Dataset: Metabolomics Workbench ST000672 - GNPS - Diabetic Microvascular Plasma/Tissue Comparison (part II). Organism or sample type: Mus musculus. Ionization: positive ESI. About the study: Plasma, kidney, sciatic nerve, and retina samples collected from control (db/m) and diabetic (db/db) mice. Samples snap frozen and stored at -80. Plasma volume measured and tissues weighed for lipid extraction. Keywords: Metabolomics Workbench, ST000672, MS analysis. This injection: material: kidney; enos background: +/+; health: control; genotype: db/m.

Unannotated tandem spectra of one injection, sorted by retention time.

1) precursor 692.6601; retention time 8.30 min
mass/charge:
692.666, 577.519, 184.072, 657.547, 618.372, 675.597, 656.618, 657.568, 59.064, 298.282
RA:
1.00, 0.26, 0.14, 0.09, 0.09, 0.08, 0.08, 0.04, 0.04, 0.03

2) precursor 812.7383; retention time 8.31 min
mass/charge:
794.681, 632.630, 264.268, 614.620, 650.642, 282.279, 616.636
RA:
1.00, 0.53, 0.21, 0.17, 0.07, 0.03, 0.03

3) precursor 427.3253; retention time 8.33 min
mass/charge:
427.324, 418.317, 162.947, 222.024, 264.270, 376.400, 118.919, 418.827, 297.252, 184.073
RA:
1.00, 0.30, 0.21, 0.14, 0.13, 0.06, 0.04, 0.04, 0.03, 0.03

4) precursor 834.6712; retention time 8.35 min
mass/charge:
834.674, 184.073, 632.634, 614.616, 805.132, 794.569, 474.372, 198.088, 633.638, 805.639
RA:
1.00, 0.10, 0.04, 0.03, 0.02, 0.01, 0.01, 0.01, 0.01, 0.01

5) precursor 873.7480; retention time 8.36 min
mass/charge:
815.698, 184.073, 873.749
RA:
1.00, 0.17, 0.15

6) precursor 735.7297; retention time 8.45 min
mass/charge:
735.731, 184.073, 88.114, 630.615, 185.076, 648.627, 264.270
RA:
1.00, 0.82, 0.33, 0.25, 0.13, 0.10, 0.04

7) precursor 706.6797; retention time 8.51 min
mass/charge:
706.679, 59.064, 630.616, 184.073, 262.252, 648.627, 601.518, 704.420, 407.313, 649.517
RA:
1.00, 0.12, 0.05, 0.02, 0.01, 0.01, 0.01, 0.01, 0.01, 0.01

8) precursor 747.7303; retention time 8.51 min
mass/charge:
630.616, 648.624, 747.730, 262.252, 612.604, 184.074, 280.264
RA:
1.00, 0.32, 0.22, 0.20, 0.09, 0.08, 0.03

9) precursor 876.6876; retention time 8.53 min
mass/charge:
876.676, 735.626, 184.073, 818.702, 818.644, 818.596, 817.701, 838.681, 873.952, 691.640
RA:
1.00, 0.17, 0.10, 0.08, 0.02, 0.01, 0.01, 0.01, 0.01, 0.01

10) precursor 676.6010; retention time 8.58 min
mass/charge:
658.642, 676.599, 263.256, 659.587, 658.607, 184.074, 262.257, 640.621, 641.575, 659.411
RA:
1.00, 0.87, 0.23, 0.20, 0.17, 0.13, 0.11, 0.10, 0.10, 0.08

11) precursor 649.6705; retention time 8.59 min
mass/charge:
631.619, 262.253, 263.257, 613.610, 280.264, 281.267, 601.607, 250.253, 251.256
RA:
1.00, 0.40, 0.34, 0.22, 0.08, 0.06, 0.06, 0.05, 0.03

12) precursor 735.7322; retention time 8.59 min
mass/charge:
735.732, 184.074, 88.114, 630.616, 648.625, 618.615, 185.076, 262.253, 636.625, 612.604
RA:
1.00, 0.52, 0.40, 0.32, 0.11, 0.09, 0.07, 0.06, 0.03, 0.03

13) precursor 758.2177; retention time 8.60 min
mass/charge:
758.218, 184.073, 281.051, 503.108, 429.087, 341.017, 415.035, 355.071, 221.084, 147.065
RA:
1.00, 0.17, 0.16, 0.11, 0.10, 0.08, 0.05, 0.04, 0.03, 0.02

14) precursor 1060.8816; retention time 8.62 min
mass/charge:
670.607, 1060.881, 413.264
RA:
1.00, 0.38, 0.08

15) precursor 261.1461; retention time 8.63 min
mass/charge:
98.977, 140.002, 99.979, 160.034, 141.003, 159.034, 141.038, 201.062, 158.997, 160.004
RA:
1.00, 0.28, 0.25, 0.22, 0.21, 0.21, 0.18, 0.15, 0.15, 0.12

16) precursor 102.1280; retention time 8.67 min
mass/charge:
102.130, 60.085, 60.048, 58.068, 74.100
RA:
1.00, 0.42, 0.39, 0.06, 0.04

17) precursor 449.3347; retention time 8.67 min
mass/charge:
449.335, 59.064, 410.336, 419.342, 428.838, 399.319
RA:
1.00, 0.79, 0.07, 0.05, 0.03, 0.02

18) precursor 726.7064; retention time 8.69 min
mass/charge:
726.705, 235.095, 88.114, 59.064, 658.408, 184.075, 543.497, 585.529, 667.516, 668.652
RA:
1.00, 0.14, 0.10, 0.09, 0.08, 0.06, 0.06, 0.05, 0.04, 0.04

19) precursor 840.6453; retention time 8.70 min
mass/charge:
822.718, 781.623, 660.664, 782.568, 657.637, 292.301, 264.268, 184.073, 642.645, 655.565
RA:
1.00, 0.45, 0.43, 0.28, 0.14, 0.12, 0.12, 0.11, 0.06, 0.05

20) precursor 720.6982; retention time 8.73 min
mass/charge:
720.693, 184.073, 579.532, 59.063, 601.512, 605.548, 421.332, 644.629, 423.345, 702.677
RA:
1.00, 0.68, 0.12, 0.08, 0.03, 0.03, 0.03, 0.03, 0.03, 0.02

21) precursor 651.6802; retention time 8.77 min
mass/charge:
633.634, 264.268, 265.272, 615.625, 282.279, 283.282, 252.267
RA:
1.00, 0.29, 0.23, 0.13, 0.05, 0.03, 0.03

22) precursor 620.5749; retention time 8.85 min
mass/charge:
620.578, 184.075, 603.599, 135.115, 121.099, 191.177, 264.273, 262.245, 277.212, 603.539
RA:
1.00, 0.09, 0.08, 0.07, 0.06, 0.05, 0.04, 0.04, 0.04, 0.04

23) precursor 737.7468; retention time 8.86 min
mass/charge:
737.747, 88.114, 632.631, 650.641, 264.268, 614.625, 282.277
RA:
1.00, 0.37, 0.30, 0.10, 0.06, 0.03, 0.01

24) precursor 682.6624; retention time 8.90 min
mass/charge:
682.662, 664.656, 665.455, 577.507, 383.313, 409.333, 311.293, 609.387, 282.276, 601.510
RA:
1.00, 0.31, 0.12, 0.11, 0.11, 0.11, 0.05, 0.04, 0.04, 0.03

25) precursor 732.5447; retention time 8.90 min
mass/charge:
732.547, 184.072, 476.394, 547.329, 416.373
RA:
1.00, 0.20, 0.01, 0.01, 0.01

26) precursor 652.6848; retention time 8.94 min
mass/charge:
634.640, 265.272, 264.269, 616.630, 266.276
RA:
1.00, 0.18, 0.14, 0.11, 0.08

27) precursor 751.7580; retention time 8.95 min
mass/charge:
751.761, 634.644, 652.659, 102.128, 633.639, 632.631, 264.268, 88.114, 734.653, 265.271
RA:
1.00, 0.77, 0.42, 0.21, 0.20, 0.13, 0.12, 0.11, 0.11, 0.09

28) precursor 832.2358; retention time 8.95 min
mass/charge:
832.237, 355.070, 184.073, 281.051, 221.084, 429.090, 503.106, 341.016, 415.034, 691.651
RA:
1.00, 0.27, 0.10, 0.09, 0.05, 0.05, 0.04, 0.03, 0.03, 0.02

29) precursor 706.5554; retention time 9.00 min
mass/charge:
706.548, 629.527, 184.073, 689.717
RA:
1.00, 0.63, 0.12, 0.04

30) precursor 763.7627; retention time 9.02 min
mass/charge:
184.073, 763.765, 646.650, 88.113, 664.654, 658.645, 185.078, 264.268, 676.662
RA:
1.00, 0.93, 0.57, 0.25, 0.20, 0.19, 0.17, 0.09, 0.06

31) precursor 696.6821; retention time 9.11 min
mass/charge:
696.678, 661.616, 678.679, 423.380, 313.271, 581.540, 679.621, 523.477, 660.662, 579.539
RA:
1.00, 0.53, 0.31, 0.19, 0.15, 0.14, 0.10, 0.03, 0.03, 0.03

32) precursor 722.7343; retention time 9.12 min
mass/charge:
59.063, 603.531, 646.649, 687.636, 421.333, 425.357, 184.074, 423.347, 185.076, 364.273
RA:
1.00, 0.56, 0.41, 0.40, 0.38, 0.29, 0.28, 0.18, 0.18, 0.15

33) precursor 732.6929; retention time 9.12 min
mass/charge:
732.691, 184.073, 88.113, 547.331, 411.387, 715.546, 730.189, 730.286, 715.722, 496.321
RA:
1.00, 0.46, 0.12, 0.05, 0.04, 0.03, 0.02, 0.02, 0.02, 0.02

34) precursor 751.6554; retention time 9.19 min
mass/charge:
751.654, 552.497, 88.114, 552.520, 551.501, 610.520, 59.065, 387.286, 478.372, 652.647
RA:
1.00, 0.65, 0.47, 0.42, 0.31, 0.22, 0.18, 0.16, 0.14, 0.09

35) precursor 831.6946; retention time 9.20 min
mass/charge:
831.707, 184.074, 185.077, 690.641, 744.568
RA:
1.00, 0.19, 0.02, 0.02, 0.01

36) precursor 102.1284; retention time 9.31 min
mass/charge:
102.129, 60.084, 60.048, 58.067, 74.099, 72.083, 57.073
RA:
1.00, 0.43, 0.43, 0.09, 0.05, 0.02, 0.01

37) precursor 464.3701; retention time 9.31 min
mass/charge:
464.370, 74.098, 447.103, 88.113, 381.208, 446.263, 223.066, 343.005, 343.021
RA:
1.00, 0.54, 0.21, 0.21, 0.12, 0.08, 0.06, 0.02, 0.02

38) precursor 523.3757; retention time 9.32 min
mass/charge:
523.376, 197.081, 505.370, 491.340, 237.111, 151.079, 219.102, 251.138, 109.104, 135.117
RA:
1.00, 0.35, 0.13, 0.06, 0.04, 0.03, 0.03, 0.02, 0.02, 0.02

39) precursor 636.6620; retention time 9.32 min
mass/charge:
636.660, 618.655, 268.300, 619.643, 286.311, 368.389, 339.348, 600.595, 451.446, 171.137
RA:
1.00, 0.22, 0.13, 0.13, 0.08, 0.05, 0.03, 0.02, 0.02, 0.02

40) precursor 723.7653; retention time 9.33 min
mass/charge:
688.629, 426.402, 425.398, 337.278, 338.286, 705.687, 663.448, 366.311, 627.536, 706.716
RA:
1.00, 0.19, 0.11, 0.10, 0.08, 0.07, 0.06, 0.05, 0.04, 0.04

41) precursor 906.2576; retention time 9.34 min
mass/charge:
906.256, 429.088, 355.070, 341.017, 281.051, 221.085, 295.103, 415.035, 503.109, 848.705
RA:
1.00, 0.18, 0.13, 0.08, 0.04, 0.04, 0.01, 0.01, 0.01, 0.01

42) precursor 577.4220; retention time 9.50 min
mass/charge:
577.423, 197.081, 559.417, 545.397, 237.114, 163.147, 121.103, 149.134, 203.179, 154.061
RA:
1.00, 0.36, 0.05, 0.03, 0.03, 0.02, 0.01, 0.01, 0.01, 0.01

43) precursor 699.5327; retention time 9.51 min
mass/charge:
699.532, 197.080, 664.632, 601.524, 579.540, 426.400, 425.396, 313.274, 489.457, 681.505
RA:
1.00, 0.16, 0.15, 0.04, 0.03, 0.03, 0.03, 0.02, 0.01, 0.01

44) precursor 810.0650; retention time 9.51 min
mass/charge:
184.072, 750.576, 795.630, 810.066, 777.605, 627.595, 751.521, 625.506, 751.558, 626.576
RA:
1.00, 0.25, 0.22, 0.17, 0.14, 0.14, 0.13, 0.12, 0.09, 0.09

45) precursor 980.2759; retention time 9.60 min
mass/charge:
980.273, 963.724, 429.088, 503.105, 281.051, 355.069, 341.017, 655.490, 221.084, 291.232
RA:
1.00, 0.39, 0.12, 0.10, 0.08, 0.08, 0.04, 0.04, 0.03, 0.03

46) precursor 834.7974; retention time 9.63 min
mass/charge:
184.072, 834.792, 523.472, 775.536, 831.926
RA:
1.00, 0.69, 0.06, 0.05, 0.04

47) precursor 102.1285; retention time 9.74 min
mass/charge:
102.130, 60.085, 60.048, 58.068, 74.099, 72.082, 57.072
RA:
1.00, 0.44, 0.32, 0.10, 0.06, 0.02, 0.02

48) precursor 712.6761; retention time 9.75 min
mass/charge:
677.642, 495.440, 439.416, 313.273, 453.435, 467.404, 439.371
RA:
1.00, 0.19, 0.18, 0.09, 0.09, 0.08, 0.04

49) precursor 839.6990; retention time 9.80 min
mass/charge:
780.617, 656.620, 762.507, 774.540, 821.552, 792.545, 184.073, 59.064, 654.550, 752.541
RA:
1.00, 0.48, 0.42, 0.39, 0.23, 0.23, 0.20, 0.15, 0.14, 0.10

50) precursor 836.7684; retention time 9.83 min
mass/charge:
777.592, 651.532, 184.073, 653.596, 735.564, 88.114, 551.503, 818.777, 652.601, 776.593
RA:
1.00, 0.57, 0.56, 0.55, 0.35, 0.16, 0.15, 0.11, 0.09, 0.09

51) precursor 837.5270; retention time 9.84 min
mass/charge:
778.604, 837.523, 654.612, 652.523, 652.550, 184.074, 88.114, 552.513
RA:
1.00, 0.74, 0.57, 0.09, 0.07, 0.06, 0.04, 0.03

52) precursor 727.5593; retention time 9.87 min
mass/charge:
692.659, 727.556, 454.434, 313.277, 314.278, 453.429, 197.080, 691.668, 710.679, 341.304
RA:
1.00, 0.78, 0.23, 0.15, 0.13, 0.11, 0.08, 0.05, 0.04, 0.04

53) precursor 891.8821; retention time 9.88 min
mass/charge:
891.881, 804.787, 88.114, 809.654, 760.588, 520.507, 786.771, 831.614, 790.527, 804.687
RA:
1.00, 0.15, 0.12, 0.07, 0.07, 0.06, 0.05, 0.05, 0.05, 0.04

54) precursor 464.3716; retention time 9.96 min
mass/charge:
74.099, 464.376, 88.111, 343.019, 149.129, 150.132, 102.123, 147.061, 429.094, 95.091
RA:
1.00, 0.75, 0.28, 0.21, 0.19, 0.09, 0.06, 0.05, 0.04, 0.04

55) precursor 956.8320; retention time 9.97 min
mass/charge:
628.600, 921.789, 939.788, 609.518, 697.539, 611.559, 262.254, 313.275, 938.844, 311.238
RA:
1.00, 0.49, 0.28, 0.22, 0.22, 0.14, 0.11, 0.10, 0.10, 0.09

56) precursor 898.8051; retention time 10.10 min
mass/charge:
601.517, 599.502, 881.753, 625.510, 603.530, 576.506, 577.509, 600.505, 624.505, 552.505
RA:
1.00, 0.67, 0.45, 0.07, 0.07, 0.05, 0.05, 0.05, 0.05, 0.04

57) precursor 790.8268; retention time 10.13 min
mass/charge:
184.074, 649.516, 605.551, 773.811, 703.568, 185.078, 747.496, 88.114, 732.541, 772.534
RA:
1.00, 0.76, 0.38, 0.24, 0.15, 0.14, 0.13, 0.12, 0.09, 0.08

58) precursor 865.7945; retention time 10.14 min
mass/charge:
865.799, 807.570, 764.545, 734.557, 184.074, 88.114, 197.081, 764.600, 806.636, 806.653
RA:
1.00, 0.58, 0.19, 0.15, 0.14, 0.09, 0.09, 0.07, 0.05, 0.05

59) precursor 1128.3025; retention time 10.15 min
mass/charge:
1128.313, 355.071, 429.090, 184.076, 281.053, 503.103, 221.084, 341.015, 1111.297, 799.695
RA:
1.00, 0.10, 0.09, 0.05, 0.04, 0.04, 0.04, 0.03, 0.03, 0.01

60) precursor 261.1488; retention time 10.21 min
mass/charge:
98.976, 140.001, 160.032, 141.006, 201.071, 159.031, 159.997, 143.051, 99.978, 201.030
RA:
1.00, 0.48, 0.46, 0.37, 0.34, 0.33, 0.30, 0.21, 0.18, 0.11
